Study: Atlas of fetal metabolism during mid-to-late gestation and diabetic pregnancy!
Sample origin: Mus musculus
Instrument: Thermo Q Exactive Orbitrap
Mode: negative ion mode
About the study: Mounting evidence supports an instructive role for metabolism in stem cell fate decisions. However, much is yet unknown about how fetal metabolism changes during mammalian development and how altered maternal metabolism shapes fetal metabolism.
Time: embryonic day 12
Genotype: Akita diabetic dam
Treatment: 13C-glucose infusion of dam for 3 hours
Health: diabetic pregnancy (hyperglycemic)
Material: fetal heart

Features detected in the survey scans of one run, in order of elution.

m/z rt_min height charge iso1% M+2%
94.979 0.49 3.2e5 - - -
94.979 1.05 3.3e5 - - -
885.546 1.38 2.1e6 1 57 17
332.173 1.38 3.3e5 - - -
865.501 1.38 2.1e5 - - -
881.516 1.38 2.0e5 - - -
883.531 1.43 9.8e5 1 57 -
681.294 1.43 7.2e5 1 42 -
747.515 1.43 4.7e5 - - -
335.151 1.43 4.5e5 - - -
857.516 1.43 4.4e5 - - -
746.510 1.43 4.1e5 - - -
748.523 1.43 3.9e5 - - -
764.519 1.43 3.6e5 - - -
564.342 1.43 3.4e5 - - -
485.244 1.43 3.2e5 - - -
314.078 1.43 3.0e5 - - -
326.146 1.43 2.8e5 - - -
417.209 1.43 2.1e5 - - -
311.142 1.43 2.0e5 - - -
485.281 1.48 5.2e7 1 32 5
339.199 1.48 2.3e7 1 20 4
547.281 1.48 1.4e7 1 33 6
697.289 1.48 7.1e6 1 39 10
653.299 1.48 2.5e6 1 35 8
842.553 1.48 1.5e6 1 47 -
866.552 1.48 9.2e5 1 61 -
868.568 1.48 7.7e5 1 57 -
844.567 1.48 7.7e5 - - -
311.294 1.48 7.6e5 1 26 -
335.185 1.48 6.1e5 - - -
722.510 1.48 4.7e5 - - -
381.230 1.48 4.5e5 - - -
762.506 1.48 4.5e5 1 62 -
846.582 1.48 4.1e5 1 50 -
816.537 1.48 3.3e5 1 56 -
77.478 1.48 3.3e5 - - -
738.505 1.48 3.3e5 1 66 -
840.536 1.48 3.2e5 - - -
892.567 1.48 3.0e5 - - -
337.183 1.48 2.9e5 - - -
241.056 1.48 2.8e5 - - -
894.581 1.48 2.8e5 - - -
297.046 1.48 2.7e5 - - -
473.281 1.48 2.5e5 - - -
890.552 1.48 2.5e5 - - -
337.310 1.48 2.4e5 - - -
315.074 1.48 2.2e5 - - -
325.164 1.48 2.1e5 - - -
365.235 1.48 2.1e5 - - -
565.346 1.48 2.1e5 - - -
637.304 1.48 2.0e5 - - -
425.256 1.48 2.0e5 - - -
283.263 1.52 1.9e8 1 20 2
311.168 1.52 4.1e7 1 19 4
325.183 1.52 3.6e7 1 19 4
297.152 1.52 1.5e7 1 15 4
297.242 1.52 9.8e6 1 18 2
281.248 1.52 9.1e6 1 19 -
357.300 1.52 4.3e6 1 25 -
269.248 1.52 3.9e6 1 19 -
265.147 1.52 3.0e6 1 13 -
255.189 1.52 2.9e6 1 17 -
255.246 1.52 2.5e6 - - -
293.178 1.52 1.9e6 1 14 -
336.326 1.52 1.8e6 1 24 -
279.232 1.52 1.6e6 1 27 -
255.340 1.52 1.5e6 - - -
275.168 1.52 1.4e6 1 16 18
303.199 1.52 1.4e6 1 19 -
818.553 1.52 1.3e6 1 49 -
309.173 1.52 1.2e6 1 15 -
327.231 1.52 1.1e6 1 29 -
326.269 1.52 1.1e6 1 19 -
401.289 1.52 1.1e6 1 28 -
483.273 1.52 9.9e5 1 35 -
321.209 1.52 9.5e5 - - -
353.199 1.52 8.7e5 1 23 -
337.204 1.52 8.4e5 - - -
303.232 1.52 8.3e5 - - -
820.568 1.52 7.9e5 1 54 -
267.232 1.52 6.8e5 - - -
255.287 1.52 6.8e5 - - -
792.537 1.52 6.7e5 1 50 29
613.539 1.52 6.2e5 - - -
255.210 1.52 5.8e5 - - -
387.183 1.52 5.6e5 - - -
227.292 1.52 5.5e5 - - -
870.583 1.52 5.4e5 1 60 -
397.225 1.52 5.0e5 - - -
255.180 1.52 4.9e5 - - -
183.010 1.52 4.8e5 - - -
70.816 1.52 4.5e5 - - -
421.225 1.52 3.7e5 - - -
285.242 1.52 3.7e5 - - -
511.471 1.52 3.1e5 - - -
372.274 1.52 2.9e5 - - -
339.289 1.52 2.7e5 - - -
227.246 1.52 2.6e5 - - -
353.214 1.52 2.4e5 - - -
